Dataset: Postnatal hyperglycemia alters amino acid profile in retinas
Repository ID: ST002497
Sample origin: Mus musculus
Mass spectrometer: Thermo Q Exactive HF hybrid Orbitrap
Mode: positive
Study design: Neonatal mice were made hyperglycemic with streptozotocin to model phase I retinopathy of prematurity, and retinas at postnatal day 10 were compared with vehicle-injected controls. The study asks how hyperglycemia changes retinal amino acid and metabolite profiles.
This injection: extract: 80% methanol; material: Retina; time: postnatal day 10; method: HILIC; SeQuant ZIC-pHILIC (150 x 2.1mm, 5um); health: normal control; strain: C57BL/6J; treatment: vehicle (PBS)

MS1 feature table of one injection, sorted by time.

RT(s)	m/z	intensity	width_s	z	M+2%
186	270.1810	5.9e4	11	-	-
186	269.1745	5.0e4	10	-	-
186	230.1863	4.6e4	7	-	-
188	256.2014	8.6e4	11	-	-
188	142.1227	8.3e4	7	-	-
188	257.1856	7.6e4	14	-	-
188	117.0913	7.1e4	7	-	-
188	260.1425	6.4e4	9	-	-
188	168.1020	4.3e4	18	-	-
188	228.1163	4.2e4	5	-	-
188	224.1490	3.8e4	5	-	-
189	210.1699	4.4e5	10	-	-
189	179.0639	4.0e5	10	-	-
189	182.0811	2.7e5	10	-	-
189	533.3258	2.1e5	11	1	-
189	211.1229	1.9e5	15	-	-
189	136.0870	1.6e5	9	-	-
189	211.1441	1.5e5	14	-	-
189	402.2055	1.4e5	11	-	-
189	256.0964	1.0e5	11	-	-
189	371.2274	8.6e4	9	-	-
189	154.0975	7.8e4	9	-	-
189	186.0947	7.6e4	9	-	-
189	218.1320	7.4e4	7	-	-
189	229.1182	7.3e4	7	-	-
189	343.2953	7.1e4	10	-	-
189	298.9306	7.0e4	14	-	-
189	428.2490	5.8e4	9	-	-
189	224.0737	5.5e4	7	-	-
189	223.1539	5.3e4	7	-	-
189	165.1023	5.0e4	10	-	-
189	412.3058	4.1e4	7	-	-
189	208.0756	4.0e4	15	-	-
189	371.2538	3.8e4	5	-	-
189	199.0535	3.8e4	5	-	-
190	131.1180	2.8e5	7	-	-
190	145.0431	2.1e5	9	-	-
190	172.1332	2.0e5	22	-	-
190	327.2010	1.9e5	8	-	-
190	164.0739	1.8e5	9	-	-
190	248.1280	1.4e5	8	-	-
190	306.1366	1.2e5	8	-	-
190	187.0535	1.1e5	10	-	-
190	288.1438	1.0e5	14	-	-
190	386.2900	9.9e4	13	-	-
190	165.0311	9.4e4	7	-	-
190	220.1542	8.6e4	11	-	-
190	247.1107	8.3e4	7	-	-
190	114.0554	7.0e4	14	-	-
190	157.0972	6.6e4	17	-	-
190	229.0860	6.5e4	10	-	-
190	315.1333	6.4e4	10	-	-
190	199.1440	6.2e4	20	-	-
190	169.1335	5.8e4	17	-	-
190	165.1387	5.3e4	9	-	-
190	247.1538	5.1e4	8	-	-
190	203.1390	5.0e4	7	-	-
190	221.1282	4.5e4	8	-	-
190	393.2247	3.8e4	7	-	-
192	142.0976	2.1e5	8	-	-
192	184.1080	1.9e5	8	-	-
192	187.1077	1.9e5	8	-	-
192	190.1436	1.6e5	10	-	-
192	243.1449	8.3e4	7	-	-
192	165.1122	7.6e4	9	-	-
192	157.0860	5.1e4	16	-	-
192	220.1000	4.1e4	7	-	-
193	230.1750	3.5e5	9	-	-
193	212.1643	1.9e5	11	-	-
193	151.1231	1.6e5	12	-	-
193	284.1464	1.1e5	10	-	-
193	201.1345	9.4e4	7	-	-
193	218.0956	8.0e4	9	-	-
193	204.1164	5.9e4	7	-	-
193	245.1859	5.9e4	7	-	-
193	219.1126	5.1e4	10	-	-
195	283.1749	4.5e5	8	1	-
195	111.1173	1.6e5	7	-	-
195	255.0253	1.3e5	8	-	-
195	212.1392	1.2e5	9	-	-
195	384.2742	1.1e5	10	-	-
195	188.0740	1.1e5	8	-	-
195	316.2479	1.1e5	10	-	-
195	215.1278	8.6e4	9	-	-
195	198.1123	7.9e4	13	-	-
195	183.1128	7.0e4	10	-	-
195	388.3054	5.7e4	11	-	-
195	229.1005	5.7e4	7	-	-
195	257.1491	5.2e4	21	-	-
195	219.0762	4.5e4	6	-	-
195	86.0971	4.0e4	61	-	-
195	185.0921	3.8e4	8	-	-
196	218.0844	4.7e5	7	-	-
196	222.1123	3.6e5	7	-	-
196	453.3436	3.2e5	10	1	-
196	141.0911	2.7e5	9	-	-
196	230.1498	2.6e5	7	-	-
196	167.1067	2.3e5	15	-	-
196	225.9990	2.1e5	6	-	-
196	102.0919	2.0e5	9	-	-
196	107.0496	2.0e5	9	-	-
196	358.2585	1.9e5	7	-	-
196	276.1227	1.7e5	6	-	-
196	185.1172	1.7e5	15	-	-
196	177.1121	1.6e5	8	-	-
196	109.1016	1.6e5	9	-	-
196	216.0688	1.6e5	6	-	-
196	170.0812	1.6e5	7	-	-
196	158.1176	1.4e5	13	-	-
196	387.7194	1.4e5	7	2	-
196	290.1595	1.2e5	7	-	-
196	272.1602	1.2e5	6	-	-
196	213.1119	1.2e5	7	-	-
196	184.0605	1.2e5	7	-	-
196	282.1908	1.1e5	7	-	-
196	314.2321	1.1e5	7	-	-
196	204.0690	1.0e5	7	-	-
196	212.0198	1.0e5	9	-	-
196	143.1068	8.9e4	7	-	-
196	170.1176	8.4e4	12	-	-
196	202.1436	8.2e4	36	-	-
196	209.1384	8.1e4	7	-	-
196	176.1163	7.4e4	6	-	-
196	199.1077	7.2e4	9	-	-
196	128.0709	7.0e4	18	-	-
196	230.1322	6.8e4	8	-	-
196	256.1655	6.7e4	65	-	-
196	383.7341	6.5e4	14	-	-
196	195.0876	6.3e4	11	-	-
196	213.1234	5.7e4	18	-	-
196	85.0655	5.0e4	7	-	-
196	204.1018	4.9e4	9	-	-
196	140.1071	4.9e4	7	-	-
196	318.1366	4.7e4	9	-	-
196	264.0224	4.5e4	6	-	-
196	181.0971	4.4e4	12	-	-
196	212.1277	4.3e4	13	-	-
196	72.0451	4.2e4	23	-	-
196	228.1595	3.8e4	19	-	-
196	260.1491	3.8e4	18	-	-
196	151.0867	3.7e4	9	-	-
198	208.0968	4.2e5	6	-	-
198	233.0953	3.9e5	6	-	-
198	229.1546	3.8e5	7	1	-
198	206.0845	3.5e5	6	-	-
198	180.0810	3.4e5	6	-	-
198	216.1593	3.3e5	6	-	-
198	204.1230	3.2e5	7	-	-
198	244.1654	3.1e5	8	-	-
198	171.1017	3.0e5	7	-	-
198	360.2741	2.7e5	7	1	-
198	111.0809	2.5e5	6	-	-
198	198.1488	2.1e5	6	-	-
198	288.2166	2.1e5	6	-	-
198	196.0968	2.1e5	7	-	-
198	169.0860	2.0e5	7	-	-
198	166.0863	1.9e5	9	-	-
198	201.1121	1.9e5	6	-	-
198	130.0864	1.8e5	10	-	-
198	153.0910	1.6e5	7	-	-
198	173.1286	1.5e5	6	-	-
198	120.0811	1.5e5	7	-	-
198	275.1421	1.4e5	6	-	-
198	202.1549	1.4e5	8	-	-
198	285.1331	1.3e5	11	-	-
198	201.1596	1.2e5	9	-	-
198	277.0942	1.2e5	5	-	-
198	144.1021	1.2e5	9	-	-
198	299.1633	1.2e5	6	-	-
198	251.1485	1.1e5	5	-	-
198	159.0475	1.1e5	6	-	-
198	342.2637	1.0e5	8	-	-
198	186.1124	1.0e5	12	-	-
198	219.1225	8.7e4	5	-	-
198	220.0967	8.5e4	7	-	-
198	348.1340	8.2e4	7	-	-
198	231.1702	7.9e4	6	-	-
198	166.0975	7.4e4	34	-	-
198	188.1392	7.3e4	6	-	-
198	262.1106	7.3e4	14	-	-
198	125.0964	6.9e4	14	-	-
198	199.0963	6.7e4	6	-	-
198	172.0967	6.6e4	21	-	-
198	160.0968	6.6e4	44	-	-
198	216.1230	6.6e4	9	-	-
198	402.1261	6.4e4	6	-	-
198	236.1490	6.4e4	9	-	-
198	119.0641	6.2e4	10	-	-
198	112.0761	6.1e4	12	-	-
198	165.0911	5.8e4	7	-	-
198	109.0653	5.7e4	12	-	-
198	258.1446	5.7e4	8	-	-
198	200.1280	5.7e4	27	-	-
198	133.0795	5.7e4	19	-	-
198	163.1230	5.2e4	10	-	-
198	252.1228	5.2e4	7	-	-
198	232.1906	4.5e4	8	-	-
198	246.0792	4.4e4	5	-	-
198	246.1333	4.3e4	6	-	-
198	101.0603	4.3e4	8	-	-
